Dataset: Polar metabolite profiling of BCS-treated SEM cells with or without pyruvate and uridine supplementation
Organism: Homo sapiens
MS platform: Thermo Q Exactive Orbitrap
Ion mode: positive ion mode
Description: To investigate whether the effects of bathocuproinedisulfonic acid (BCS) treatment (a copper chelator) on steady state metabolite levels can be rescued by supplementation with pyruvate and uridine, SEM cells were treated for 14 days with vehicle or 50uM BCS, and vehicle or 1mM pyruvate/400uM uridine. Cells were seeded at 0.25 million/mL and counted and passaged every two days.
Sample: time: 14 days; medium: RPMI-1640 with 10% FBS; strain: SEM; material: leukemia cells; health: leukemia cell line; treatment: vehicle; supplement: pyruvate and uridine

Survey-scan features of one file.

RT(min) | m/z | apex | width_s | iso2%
11.19 | 586.973 | 4.3e4 | 17 | -
11.19 | 933.972 | 4.0e4 | 6 | -
11.22 | 551.951 | 1.1e5 | 23 | -
11.22 | 567.965 | 8.3e4 | 23 | -
11.22 | 546.998 | 8.3e4 | 18 | -
11.22 | 419.073 | 7.4e4 | 14 | -
11.25 | 391.042 | 5.3e5 | 14 | -
11.25 | 348.068 | 2.0e5 | 21 | -
11.25 | 411.971 | 6.3e4 | 12 | -
11.25 | 567.108 | 5.1e4 | 38 | -
11.25 | 136.105 | 4.5e4 | 422 | -
11.25 | 152.056 | 4.0e4 | 9 | -
11.27 | 395.997 | 1.2e5 | 12 | -
11.27 | 585.118 | 5.1e4 | 21 | -
11.30 | 177.050 | 3.0e5 | 9 | -
11.30 | 134.044 | 2.4e5 | 11 | -
11.30 | 364.064 | 8.2e4 | 14 | -
11.32 | 199.032 | 3.3e5 | 9 | -
11.32 | 175.180 | 9.5e4 | 24 | -
11.35 | 319.111 | 5.5e4 | 15 | -
11.37 | 157.170 | 8.6e4 | 130 | -
11.37 | 529.986 | 7.3e4 | 23 | -
11.40 | 181.008 | 2.4e5 | 28 | -
11.40 | 362.117 | 1.8e5 | 11 | -
11.40 | 375.112 | 1.2e5 | 11 | -
11.40 | 744.077 | 7.0e4 | 9 | -
11.40 | 365.067 | 4.2e4 | 18 | -
11.42 | 597.998 | 1.8e5 | 18 | -
11.45 | 350.154 | 5.5e5 | 11 | -
11.45 | 175.144 | 1.3e5 | 15 | -
11.45 | 363.149 | 1.2e5 | 11 | -
11.45 | 408.159 | 5.0e4 | 9 | -
11.45 | 196.982 | 4.3e4 | 25 | -
11.48 | 343.052 | 3.9e5 | 12 | 9
11.48 | 631.165 | 1.5e5 | 9 | -
11.48 | 330.028 | 6.2e4 | 29 | -
11.48 | 287.086 | 5.7e4 | 9 | -
11.50 | 231.097 | 4.3e5 | 6 | -
11.50 | 278.086 | 3.0e5 | 6 | -
11.50 | 321.091 | 2.4e5 | 8 | -
